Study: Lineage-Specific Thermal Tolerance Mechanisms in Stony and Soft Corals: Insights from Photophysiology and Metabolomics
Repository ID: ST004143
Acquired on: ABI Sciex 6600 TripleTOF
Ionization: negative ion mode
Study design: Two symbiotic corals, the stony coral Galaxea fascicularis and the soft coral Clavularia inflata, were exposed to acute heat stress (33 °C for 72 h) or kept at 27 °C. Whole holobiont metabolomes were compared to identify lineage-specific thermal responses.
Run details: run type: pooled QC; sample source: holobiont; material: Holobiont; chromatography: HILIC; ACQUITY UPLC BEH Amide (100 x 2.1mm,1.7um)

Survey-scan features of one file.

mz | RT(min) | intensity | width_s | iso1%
881.406 | 6.19 | 2.0e6 | 5 | -
770.977 | 6.19 | 2.0e6 | 4 | -
828.424 | 6.19 | 1.9e6 | 5 | 92
577.950 | 6.19 | 1.9e6 | 5 | -
869.427 | 6.19 | 1.9e6 | 6 | 109
648.474 | 6.19 | 1.9e6 | 5 | -
565.969 | 6.19 | 1.9e6 | 5 | -
994.886 | 6.19 | 1.9e6 | 5 | -
660.454 | 6.19 | 1.8e6 | 5 | -
840.405 | 6.19 | 1.8e6 | 5 | -
1097.893 | 6.19 | 1.8e6 | 4 | -
122.022 | 6.19 | 1.8e6 | 11 | -
1109.875 | 6.19 | 1.6e6 | 5 | -
848.423 | 6.19 | 1.6e6 | 6 | -
938.948 | 6.19 | 1.6e6 | 6 | -
979.950 | 6.19 | 1.6e6 | 4 | -
963.411 | 6.19 | 1.5e6 | 4 | -
1162.858 | 6.19 | 1.5e6 | 5 | -
724.984 | 6.19 | 1.5e6 | 6 | -
999.355 | 6.19 | 1.4e6 | 7 | 61
852.386 | 6.19 | 1.4e6 | 5 | -
930.425 | 6.19 | 1.4e6 | 5 | -
730.477 | 6.19 | 1.4e6 | 4 | -
1145.816 | 6.19 | 1.3e6 | 6 | -
934.390 | 6.19 | 1.3e6 | 4 | -
288.008 | 6.19 | 1.3e6 | 5 | -
82.112 | 6.19 | 1.2e6 | 4 | -
725.418 | 6.19 | 1.2e6 | 5 | -
589.931 | 6.19 | 1.1e6 | 7 | -
875.845 | 6.19 | 1.1e6 | 8 | -
116.972 | 6.19 | 1.0e6 | 7 | -
534.016 | 6.19 | 1.0e6 | 3 | -
1085.912 | 6.19 | 1.0e6 | 5 | -
94.981 | 6.19 | 1.0e6 | 4 | -
1083.808 | 6.19 | 8.9e5 | 6 | -
75.663 | 6.19 | 8.3e5 | 5 | -
195.039 | 6.19 | 7.9e5 | 4 | -
475.975 | 6.19 | 7.7e5 | 7 | -
1157.797 | 6.19 | 7.5e5 | 5 | -
315.964 | 6.19 | 6.9e5 | 7 | -
892.886 | 6.21 | 5.3e6 | 7 | -
622.916 | 6.21 | 4.1e6 | 8 | -
757.901 | 6.21 | 3.7e6 | 7 | -
998.851 | 6.21 | 3.0e6 | 7 | 29
683.914 | 6.21 | 2.9e6 | 7 | -
681.460 | 6.21 | 2.8e6 | 5 | -
557.953 | 6.21 | 2.6e6 | 5 | -
746.422 | 6.21 | 2.5e6 | 5 | 65
916.848 | 6.21 | 2.3e6 | 7 | -
883.861 | 6.21 | 2.2e6 | 6 | -
652.439 | 6.21 | 2.1e6 | 5 | -
396.972 | 6.21 | 2.1e6 | 8 | -
370.011 | 6.21 | 1.9e6 | 6 | -
822.864 | 6.21 | 1.7e6 | 7 | -
799.404 | 6.21 | 1.5e6 | 5 | 76
705.421 | 6.21 | 1.5e6 | 5 | -
436.019 | 6.21 | 1.4e6 | 7 | -
748.877 | 6.21 | 1.2e6 | 8 | -
1124.814 | 6.21 | 1.2e6 | 4 | -
977.845 | 6.21 | 1.2e6 | 7 | -
778.400 | 6.21 | 1.1e6 | 6 | -
634.897 | 6.21 | 1.1e6 | 6 | -
1128.777 | 6.21 | 1.1e6 | 6 | -
331.000 | 6.21 | 9.5e5 | 8 | -
167.007 | 6.21 | 8.6e5 | 7 | -
769.882 | 6.22 | 1.7e6 | 7 | -
842.861 | 6.22 | 1.3e6 | 7 | -
981.811 | 6.22 | 9.2e5 | 7 | -
352.945 | 6.23 | 3.0e6 | 10 | -
834.845 | 6.23 | 1.5e6 | 8 | -
270.942 | 6.23 | 1.3e6 | 10 | -
474.941 | 6.23 | 1.2e6 | 3 | -
310.935 | 6.23 | 7.2e5 | 3 | -
88.015 | 6.24 | 1.0e6 | 153 | -
100.986 | 6.25 | 6.9e5 | 7 | -
299.006 | 6.26 | 9.3e5 | 51 | -
367.112 | 6.26 | 9.3e5 | 3 | -
301.141 | 6.26 | 7.4e5 | 3 | -
236.114 | 6.27 | 2.5e6 | 3 | -
310.151 | 6.27 | 9.4e5 | 3 | -
99.020 | 6.29 | 9.4e6 | 8 | -
87.020 | 6.29 | 5.5e6 | 20 | -
115.040 | 6.29 | 7.4e5 | 19 | -
99.006 | 6.32 | 6.0e6 | 5 | -
109.004 | 6.33 | 1.2e6 | 128 | -
106.005 | 6.33 | 6.9e5 | 110 | -
126.971 | 6.34 | 3.2e6 | 122 | 6
242.080 | 6.34 | 1.5e6 | 4 | -
146.046 | 6.35 | 5.6e6 | 2 | 12
104.035 | 6.36 | 1.1e6 | 17 | -
103.004 | 6.36 | 1.1e6 | 14 | -
172.063 | 6.36 | 8.1e5 | 38 | -
146.046 | 6.37 | 1.2e7 | 3 | 5
99.020 | 6.37 | 9.2e6 | 3 | -
267.072 | 6.37 | 3.1e6 | 3 | -
168.028 | 6.37 | 2.8e6 | 5 | -
128.035 | 6.37 | 1.9e6 | 7 | -
102.056 | 6.37 | 1.6e6 | 5 | -
250.031 | 6.37 | 1.6e6 | 5 | -
112.040 | 6.37 | 1.2e6 | 90 | -
128.968 | 6.37 | 1.1e6 | 113 | -
134.000 | 6.37 | 1.1e6 | 124 | -
120.009 | 6.37 | 7.5e5 | 11 | -
212.057 | 6.37 | 6.9e5 | 36 | -
332.034 | 6.37 | 6.9e5 | 7 | -
414.037 | 6.37 | 6.8e5 | 5 | -
221.067 | 6.41 | 7.5e5 | 7 | -
159.043 | 6.41 | 6.9e5 | 35 | -
214.049 | 6.43 | 5.7e6 | 3 | 7
129.019 | 6.43 | 8.1e5 | 17 | -
177.041 | 6.44 | 2.3e6 | 17 | -
101.024 | 6.44 | 9.7e5 | 29 | -
125.024 | 6.44 | 7.7e5 | 5 | -
159.031 | 6.45 | 1.1e6 | 30 | -
144.067 | 6.45 | 8.3e5 | 21 | -
134.047 | 6.45 | 7.2e5 | 98 | -
193.035 | 6.45 | 6.7e5 | 23 | -
99.020 | 6.46 | 9.1e6 | 3 | -
82.041 | 6.46 | 4.6e6 | 7 | -
87.009 | 6.46 | 2.6e6 | 9 | -
145.062 | 6.46 | 7.3e5 | 18 | -
222.062 | 6.47 | 9.4e5 | 6 | -
195.051 | 6.47 | 8.4e5 | 24 | -
215.033 | 6.47 | 7.3e5 | 6 | -
239.077 | 6.48 | 1.5e7 | 5 | 9
161.046 | 6.48 | 6.3e6 | 7 | 8
278.981 | 6.48 | 2.1e6 | 6 | 15
359.120 | 6.48 | 1.5e6 | 3 | -
635.003 | 6.48 | 8.6e5 | 21 | 33
91.030 | 6.51 | 7.8e6 | 16 | -
273.038 | 6.51 | 3.2e6 | 3 | -
341.109 | 6.51 | 2.4e6 | 4 | 14
401.130 | 6.51 | 1.5e6 | 4 | 16
99.020 | 6.53 | 9.0e6 | 5 | -
552.999 | 6.54 | 8.9e5 | 23 | -
237.871 | 6.59 | 2.7e6 | 7 | -
234.872 | 6.59 | 2.5e6 | 7 | -
272.883 | 6.59 | 2.2e6 | 19 | -
239.871 | 6.59 | 1.7e6 | 7 | -
242.873 | 6.59 | 1.5e6 | 8 | -
503.162 | 6.59 | 1.4e6 | 4 | 16
162.893 | 6.59 | 8.4e5 | 7 | -
240.871 | 6.60 | 4.0e6 | 7 | -
236.870 | 6.60 | 1.5e6 | 7 | -
238.870 | 6.61 | 2.7e6 | 8 | -
447.035 | 6.61 | 1.3e6 | 20 | -
149.995 | 6.64 | 6.0e6 | 123 | 7
82.041 | 6.64 | 4.4e6 | 16 | -
171.068 | 6.65 | 7.1e5 | 111 | -
93.009 | 6.66 | 5.2e6 | 118 | -
381.009 | 6.66 | 7.4e5 | 19 | -
163.025 | 6.67 | 1.8e6 | 9 | -
136.052 | 6.67 | 7.7e5 | 139 | -
99.020 | 6.68 | 9.4e6 | 5 | -
154.947 | 6.68 | 1.9e6 | 31 | -
283.029 | 6.68 | 1.5e6 | 51 | -
365.032 | 6.68 | 1.2e6 | 22 | 25
463.012 | 6.69 | 7.8e5 | 19 | -
236.990 | 6.70 | 9.0e5 | 29 | -
168.015 | 6.70 | 7.9e5 | 121 | -
749.236 | 6.71 | 1.2e6 | 4 | 38
99.020 | 6.72 | 9.1e6 | 3 | -
141.017 | 6.72 | 6.7e6 | 4 | -
205.000 | 6.73 | 1.8e6 | 131 | -
116.929 | 6.76 | 1.1e7 | 17 | -
195.906 | 6.76 | 4.0e6 | 17 | -
282.948 | 6.76 | 1.6e6 | 4 | -
117.929 | 6.76 | 1.4e6 | 22 | -
192.911 | 6.76 | 1.2e6 | 17 | -
114.934 | 6.76 | 6.7e5 | 23 | -
200.945 | 6.77 | 2.3e6 | 4 | -
165.019 | 6.77 | 1.3e6 | 27 | -
260.954 | 6.77 | 1.2e6 | 3 | -
196.904 | 6.77 | 1.2e6 | 17 | -
342.876 | 6.77 | 8.3e5 | 2 | -
175.937 | 6.79 | 1.6e6 | 7 | -
156.927 | 6.79 | 1.4e6 | 7 | -
958.582 | 6.79 | 7.6e5 | 4 | -
168.032 | 6.79 | 7.0e5 | 154 | -
259.839 | 6.80 | 1.1e7 | 3 | -
236.884 | 6.80 | 7.0e6 | 4 | -
336.859 | 6.80 | 6.5e6 | 3 | -
456.810 | 6.80 | 5.4e6 | 3 | -
314.864 | 6.80 | 4.8e6 | 3 | 17
82.041 | 6.80 | 4.7e6 | 3 | -
179.883 | 6.80 | 3.7e6 | 3 | -
434.813 | 6.80 | 3.5e6 | 3 | -
195.927 | 6.80 | 3.3e6 | 4 | -
330.842 | 6.80 | 3.1e6 | 3 | -
576.760 | 6.80 | 2.9e6 | 3 | -
118.942 | 6.80 | 2.3e6 | 5 | -
450.792 | 6.80 | 2.0e6 | 3 | -
218.905 | 6.80 | 1.9e6 | 3 | -
260.840 | 6.80 | 1.7e6 | 3 | -
554.764 | 6.80 | 1.6e6 | 3 | -
254.894 | 6.80 | 1.5e6 | 5 | -
261.836 | 6.80 | 1.2e6 | 3 | -
436.810 | 6.80 | 1.1e6 | 3 | -
336.846 | 6.80 | 8.8e5 | 3 | -
458.806 | 6.80 | 8.4e5 | 3 | -
